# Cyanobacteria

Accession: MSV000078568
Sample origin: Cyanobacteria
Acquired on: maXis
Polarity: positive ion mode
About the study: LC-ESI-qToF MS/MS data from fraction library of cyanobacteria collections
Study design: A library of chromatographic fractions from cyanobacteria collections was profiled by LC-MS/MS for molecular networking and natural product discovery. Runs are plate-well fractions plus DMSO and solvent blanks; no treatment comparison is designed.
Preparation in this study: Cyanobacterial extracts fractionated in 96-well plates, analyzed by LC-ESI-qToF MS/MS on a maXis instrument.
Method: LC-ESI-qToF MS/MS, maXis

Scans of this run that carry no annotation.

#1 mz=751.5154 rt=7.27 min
++++ (over 50%): 751.517
+ (up to 5%): 133.069,177.106,200.934,226.954,285.266,349.137,382.270,425.287,523.328,540.693,575.015,603.714,615.735,620.268,631.851,667.111,674.425,679.412,689.258,697.434,721.779,739.901,747.488,748.566,749.164,749.281,749.346,749.491,749.847

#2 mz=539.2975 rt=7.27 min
++++ (over 50%): 539.301
+++ (20 to 50%): 435.248,507.273
++ (5 to 20%): 103.052,113.097,138.055,152.063,206.119,273.197,288.925,313.286,317.217,367.197,381.226,394.208,408.231,420.237,421.236,426.663,433.233,434.255,435.012,449.198,452.203,463.283,464.288,476.202,476.272,479.252,480.250,494.258,500.457,508.274,509.291,518.482,530.724

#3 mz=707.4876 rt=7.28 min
++++ (over 50%): 707.492
+ (up to 5%): 158.967,181.102,221.100,252.194,275.208,327.341,348.292,370.228,376.836,377.277,382.270,383.278,396.152,401.052,414.828,431.164,440.171,469.162,478.285,495.150,520.372,528.841,564.171,566.248,609.410,632.992,641.458,648.753,648.900,653.578,658.359,676.888,703.538,705.361,705.403

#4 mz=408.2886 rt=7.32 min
++++ (over 50%): 408.292
++ (5 to 20%): 189.047,219.134,241.117,324.772,329.698,344.298,406.210
+ (up to 5%): 140.107,164.110,201.027,218.107,224.911,226.954,232.159,240.997,242.126,246.187,254.987,295.064,295.218,309.206,321.973,327.194,341.209,343.131,345.284,350.195,351.055,363.166,365.236,367.739,374.680,381.141,382.078,406.253

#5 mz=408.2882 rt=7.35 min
++++ (over 50%): 241.119,408.290
+++ (20 to 50%): 189.052
++ (5 to 20%): 190.052,242.122,243.117,344.283
+ (up to 5%): 70.102,108.037,116.838,159.076,179.120,183.028,191.063,192.130,218.157,220.932,224.909,240.972,249.132,254.987,259.133,260.197,261.139,288.253,295.164,296.728,317.266,327.306,331.221,340.225,345.295,388.266,392.316,396.149,406.203

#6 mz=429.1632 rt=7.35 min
++++ (over 50%): 211.034
+++ (20 to 50%): 212.040,281.114,429.162
++ (5 to 20%): 155.151,156.996,165.014,169.099,191.104,197.015,207.072,224.983,226.951,227.044,228.056,249.100,259.235,263.100,279.118,295.112,301.133,305.202,311.288,315.193,318.249,326.288,342.877,350.187,379.364,393.342,396.185,399.178,401.168,410.353,426.189,427.277

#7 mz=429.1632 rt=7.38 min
++++ (over 50%): 211.034
+++ (20 to 50%): 281.107,429.167
++ (5 to 20%): 197.022,212.038,213.035,263.102,282.114,402.166
+ (up to 5%): 134.023,164.986,171.082,175.049,191.043,199.028,215.034,217.150,221.029,223.043,225.055,226.951,228.077,229.081,249.084,254.079,279.138,283.256,313.265,315.188,331.159,339.190,359.194,362.836,363.298,366.275,396.145

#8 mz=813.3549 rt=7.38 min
++++ (over 50%): 211.034,429.163
++ (5 to 20%): 137.136,169.876,212.038,217.974,219.137,281.115,430.169,501.139,503.324,516.370,618.812,810.335,811.336
+ (up to 5%): 107.044,220.148,263.104,271.211,275.165,277.103,279.121,296.111,401.204,407.173,408.223,413.168,431.183,445.171,499.238,589.766,593.232,612.446,624.240,647.294,794.355

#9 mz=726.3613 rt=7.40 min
++++ (over 50%): 726.361
+++ (20 to 50%): 579.296
++ (5 to 20%): 311.249,440.206,472.288,506.266,519.271,532.256,545.248,546.264,547.275,548.278,549.277,573.248,577.287,578.295,580.296,581.302,605.279,640.319,669.539,694.337,695.340
+ (up to 5%): 107.048,131.024,133.069,142.934,489.273,507.274,550.922,551.432,606.269,639.324,679.360,706.369,724.476

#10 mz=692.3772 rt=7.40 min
++++ (over 50%): 579.297,692.380
+++ (20 to 50%): 580.296
++ (5 to 20%): 69.984,109.101,158.965,229.144,283.135,303.087,355.186,358.952,386.400,407.181,428.725,477.006,478.228,519.272,520.248,544.238,545.245,546.263,547.270,548.266,548.547,550.296,568.680,573.245,574.260,581.308,593.333,605.274,605.333,607.340,620.441,632.361,638.412

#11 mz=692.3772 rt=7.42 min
++++ (over 50%): 692.379
+++ (20 to 50%): 579.294
++ (5 to 20%): 474.238,545.250,546.258,547.271,548.271,573.245,580.295,581.303,605.271,605.335,606.338,660.358
+ (up to 5%): 269.143,452.240,491.244,500.240,501.268,505.254,506.266,519.281,520.157,529.259,531.246,561.253,576.201,577.269,588.267,594.328,606.278,607.284,648.509,661.348,671.110,675.362

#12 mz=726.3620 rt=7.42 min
++++ (over 50%): 579.294,726.363
+++ (20 to 50%): 580.299
++ (5 to 20%): 492.246,505.260,529.255,545.248,546.256,547.267,548.269,561.238,572.140,573.254,574.248,578.286,581.308,605.281,606.274,639.314,639.382,640.312,666.370,667.341,723.260
+ (up to 5%): 164.038,283.142,326.175,441.712,501.227,518.289,520.282,521.293,549.279,572.297,579.391,657.450

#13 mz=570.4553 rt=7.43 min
++++ (over 50%): 371.226,570.456
+++ (20 to 50%): 283.173,339.287,553.424,567.294,568.299
++ (5 to 20%): 133.092,177.114,181.010,285.239,295.132,295.159,327.208,338.160,353.222,361.093,372.232,377.195,421.216,429.170,447.260,473.201,487.214,487.398,493.229,495.273,495.836,521.243,535.213,538.907,550.494,551.796,556.251,562.271,567.362

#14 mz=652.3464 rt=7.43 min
++++ (over 50%): 608.357,609.359
+++ (20 to 50%): 652.347
++ (5 to 20%): 138.086,223.031,235.097,240.163,254.205,274.185,276.950,398.072,420.249,424.154,429.215,441.135,452.225,491.236,494.189,495.272,517.256,521.188,521.253,522.268,534.720,548.738,557.980,566.252,575.215,581.864,596.206,606.245,610.360,629.761,649.446,649.979,650.422

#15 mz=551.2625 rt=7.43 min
++++ (over 50%): 551.264
+++ (20 to 50%): 371.228
++ (5 to 20%): 133.086,177.112,221.139,372.230,461.230,463.217,522.225,523.222,523.272,524.273,533.254
+ (up to 5%): 125.023,143.074,182.094,234.155,265.170,283.185,302.256,330.159,370.775,373.212,413.046,419.237,421.234,436.258,464.262,474.353,482.288,487.456,491.749,504.212,534.246,534.291,537.531

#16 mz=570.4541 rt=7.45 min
++++ (over 50%): 371.227,567.297,568.301,570.461
+++ (20 to 50%): 109.105,133.084,509.117,534.255
++ (5 to 20%): 124.121,155.084,253.976,285.236,301.173,349.177,355.089,363.920,368.968,369.431,372.275,373.241,380.441,392.161,410.344,421.237,462.243,463.149,495.273,505.191,509.221,515.225,536.230,538.265,538.395,553.430,567.389,568.905

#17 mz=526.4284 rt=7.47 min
++++ (over 50%): 327.202
+++ (20 to 50%): 526.427
++ (5 to 20%): 130.071,133.087,134.092,177.109,195.123,221.131,239.143,265.167,276.116,283.112,327.146,327.820,328.205,330.905,349.169,351.203,363.115,387.810,390.295,393.360,394.110,405.223,434.526,441.164,480.241,494.321,509.398,510.407,523.594,524.387

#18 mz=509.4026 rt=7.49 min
++++ (over 50%): 327.202
+++ (20 to 50%): 133.086,177.110
++ (5 to 20%): 119.084,155.063,157.101,164.069,165.093,184.108,209.037,211.141,221.139,253.070,263.123,265.167,271.079,283.175,284.977,287.134,301.184,303.187,309.275,328.207,328.271,329.205,374.656,375.261,387.140,435.717,440.153,444.712,463.269,503.247,507.294,507.334,507.415

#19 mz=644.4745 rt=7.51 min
++++ (over 50%): 641.466,644.475
+++ (20 to 50%): 105.070,133.105,157.101,223.070,268.970,279.199,303.177,333.092,383.320,387.121,391.086,428.700,456.147,530.710,544.829,548.235,563.972,593.352,604.556,626.499,641.395,642.346
++ (5 to 20%): 177.109,328.116,352.824,465.981,480.115,485.112,500.810,579.151,580.219,582.244,633.213,633.307

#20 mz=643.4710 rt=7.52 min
++++ (over 50%): 643.474
++ (5 to 20%): 152.073,191.175,194.073,194.994,197.154,275.188,293.166,314.069,319.221,333.179,371.136,381.196,448.103,452.021,459.286,471.376,476.680,491.203,492.209,534.224,546.768,549.825,553.242,568.756,575.432,581.275,613.226,620.307,632.972,635.704,640.258,640.682,641.260,641.371,641.465

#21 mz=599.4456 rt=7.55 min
++++ (over 50%): 599.447
++ (5 to 20%): 110.103,128.961,145.096,183.213,206.067,265.171,275.274,277.103,311.229,321.056,327.259,355.319,363.150,373.271,408.223,441.157,445.225,457.339,478.394,482.246,493.884,502.507,506.217,520.099,520.213,528.352,539.195,541.350,555.206,557.210,564.232,570.238,586.797,590.380,597.398

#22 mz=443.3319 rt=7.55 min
++++ (over 50%): 443.333
++ (5 to 20%): 122.966,145.936,261.132,309.220,344.230,381.195,399.873,416.760,425.242,433.254,441.294,441.329,441.383

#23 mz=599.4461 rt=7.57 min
++++ (over 50%): 599.448
++ (5 to 20%): 195.008,228.958,263.168,301.184,313.271,321.056,322.273,332.206,346.238,351.185,354.123,424.138,480.263,487.197,492.704,497.198,500.372,515.225,515.277,516.314,518.770,526.281,533.745,557.243,569.288,569.863,576.214,582.446,594.332,596.388

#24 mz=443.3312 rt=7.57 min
++++ (over 50%): 443.333
++ (5 to 20%): 157.131,167.176,243.059,294.090,294.934,311.074,316.196,353.180,366.107,410.401,412.302,425.328,441.355

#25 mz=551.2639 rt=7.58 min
++++ (over 50%): 551.267
++ (5 to 20%): 262.904,421.214,425.702,449.194,461.236,463.211,464.215,492.242,523.269,533.268,534.258,549.348
+ (up to 5%): 172.956,183.084,223.129,249.097,269.087,330.189,339.215,384.256,395.171,428.313,436.225,450.229,462.187,462.234,481.149,495.276,503.212,505.107,505.256,511.339,522.233,523.167,524.279

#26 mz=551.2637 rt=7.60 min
++++ (over 50%): 551.266
++ (5 to 20%): 461.232,464.216
+ (up to 5%): 105.074,177.106,216.098,238.140,270.258,369.198,371.240,393.156,393.211,421.198,422.207,423.164,427.302,435.222,446.238,449.200,450.238,451.256,452.491,461.277,463.212,465.214,480.468,493.259,504.217,506.263,507.259,517.991,523.271,524.263,531.325,533.253,534.264

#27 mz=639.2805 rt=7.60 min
++++ (over 50%): 639.275
+++ (20 to 50%): 502.229,547.228,549.252,575.235
++ (5 to 20%): 202.101,226.954,291.044,317.049,334.693,434.191,464.475,465.223,477.230,479.396,481.206,501.227,503.244,504.946,506.880,517.167,521.249,522.217,533.222,535.233,550.261,552.236,563.238,568.265,574.014,574.308,593.329,617.757,621.280,623.370,630.217

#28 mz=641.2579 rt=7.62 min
++++ (over 50%): 641.262
+++ (20 to 50%): 639.280
++ (5 to 20%): 150.018,316.199,331.227,395.310,433.195,459.284,480.381,492.255,501.224,501.576,512.542,519.247,520.244,528.357,539.233,540.356,548.246,549.241,550.243,551.205,553.238,554.248,576.315,581.235,595.231,603.207,603.725,607.594,608.763,612.816,638.315,639.077,639.392,639.437

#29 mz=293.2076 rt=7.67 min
++++ (over 50%): 293.208
++ (5 to 20%): 99.984,101.002,107.090,133.103,143.039,143.063,151.034,155.057,158.958,160.129,177.093,182.043,182.081,209.101,217.872,219.134,224.128,226.978,242.935,252.131,254.904,255.127,257.089,271.706,274.218,275.205,291.095,291.162,291.185
+ (up to 5%): 226.942

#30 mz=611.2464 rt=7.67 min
++++ (over 50%): 611.248
+++ (20 to 50%): 135.058,147.076,260.088,356.164,358.146,361.888,438.857,493.244,496.236,506.200,513.363,533.351,535.251,535.306,555.281,565.205,566.210,567.177,568.198,580.477,583.266,595.012,596.221,596.353,597.229,603.387,608.502,609.229,609.359
++ (5 to 20%): 226.948,287.206,538.747,543.789,566.272,591.270

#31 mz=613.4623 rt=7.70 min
++++ (over 50%): 613.465
+++ (20 to 50%): 611.251
++ (5 to 20%): 106.956,127.027,128.070,136.086,226.981,235.137,257.258,302.218,380.345,413.115,415.258,420.661,432.873,460.284,463.184,500.216,550.203,566.272,573.212,582.725,590.515,596.218,597.226,599.189,604.345,605.760,606.216,607.221,609.364,610.349,610.413,611.402
+ (up to 5%): 175.990,282.279

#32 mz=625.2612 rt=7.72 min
++++ (over 50%): 625.266
++ (5 to 20%): 475.215,501.230,547.233,548.231,589.242,607.255,622.260,623.262
+ (up to 5%): 253.168,321.162,340.220,344.230,347.209,454.223,474.244,479.303,479.844,502.194,503.227,516.740,520.256,527.871,530.219,537.267,539.211,566.243,575.228,576.229,590.245,601.261,604.252,608.257,617.247,621.382,622.457

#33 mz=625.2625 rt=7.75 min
++++ (over 50%): 625.263
+++ (20 to 50%): 622.264
++ (5 to 20%): 476.216,501.230,502.235,518.249,530.228,547.233,548.239,563.268,575.217,589.234,606.267,607.259,608.255,621.445,623.265,623.372
+ (up to 5%): 336.245,480.263,480.778,487.209,488.217,503.217,519.248,523.255,529.212,535.252,537.256,537.333,544.241,566.241,604.249,605.268,609.440,622.413

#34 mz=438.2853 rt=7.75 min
++++ (over 50%): 438.285
+ (up to 5%): 161.135,177.114,183.040,184.036,205.088,209.873,210.118,276.153,278.925,301.177,313.267,314.195,314.277,315.272,322.652,327.118,329.186,329.691,330.177,372.264,374.283,384.244,393.190,397.166,400.191,406.728,418.851,423.032,423.503,429.290,430.833,435.278,435.373,435.776,436.283

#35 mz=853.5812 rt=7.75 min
++++ (over 50%): 853.582
++ (5 to 20%): 282.188,309.244,313.286,314.284,317.216,317.875,325.202,331.228,341.186,379.041,385.185,389.678,419.280,454.194,471.233,513.362,529.166,539.208,547.797,592.484,647.405,691.454,694.157,695.500,701.308,785.373,792.888,809.728,849.630,849.847

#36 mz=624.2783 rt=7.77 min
++++ (over 50%): 606.270,624.282
+++ (20 to 50%): 607.273,622.267
++ (5 to 20%): 465.226,487.215,488.223,501.229,502.233,520.267,530.258,535.250,547.258,548.266,608.282
+ (up to 5%): 285.122,441.450,466.229,475.212,480.241,491.262,503.246,504.249,518.256,519.256,521.282,523.265,531.249,536.261,537.271,546.250,604.257,605.254,621.889

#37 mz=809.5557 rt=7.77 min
++++ (over 50%): 809.560
++ (5 to 20%): 564.428
+ (up to 5%): 109.063,147.121,165.132,171.202,235.095,245.183,246.200,258.162,292.260,299.181,324.288,352.292,438.136,450.237,457.357,458.344,536.296,551.264,571.251,585.457,586.402,615.993,616.106,677.520,695.968,733.958,755.493,759.487,760.387,765.417,778.811,797.822,806.441,807.945

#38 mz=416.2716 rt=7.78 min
++++ (over 50%): 416.274
++ (5 to 20%): 413.256
+ (up to 5%): 133.099,173.043,189.158,199.121,202.152,233.070,244.106,251.089,273.948,288.925,306.852,307.169,308.174,313.829,321.659,325.027,329.238,345.176,347.185,354.172,381.705,382.681,384.244,392.690,403.076,413.768,414.334

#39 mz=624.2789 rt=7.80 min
++++ (over 50%): 606.272,624.281
+++ (20 to 50%): 607.275
++ (5 to 20%): 465.230,501.228,502.233,503.241,520.268,530.247,546.250,547.261,608.274,622.265
+ (up to 5%): 466.229,487.212,488.217,504.239,518.253,519.253,548.259,609.274

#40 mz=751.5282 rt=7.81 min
++++ (over 50%): 751.533
++ (5 to 20%): 137.084,147.121,185.039,203.050,226.960,243.068,244.084,255.203,272.129,313.268,326.118,329.238,333.248,355.086,424.155,470.268,482.241,495.301,497.314,508.535,523.321,602.141,630.141,630.271,632.201,643.340,662.369,663.160,689.545,714.435,749.514,749.602
+ (up to 5%): 162.092,351.189,663.066
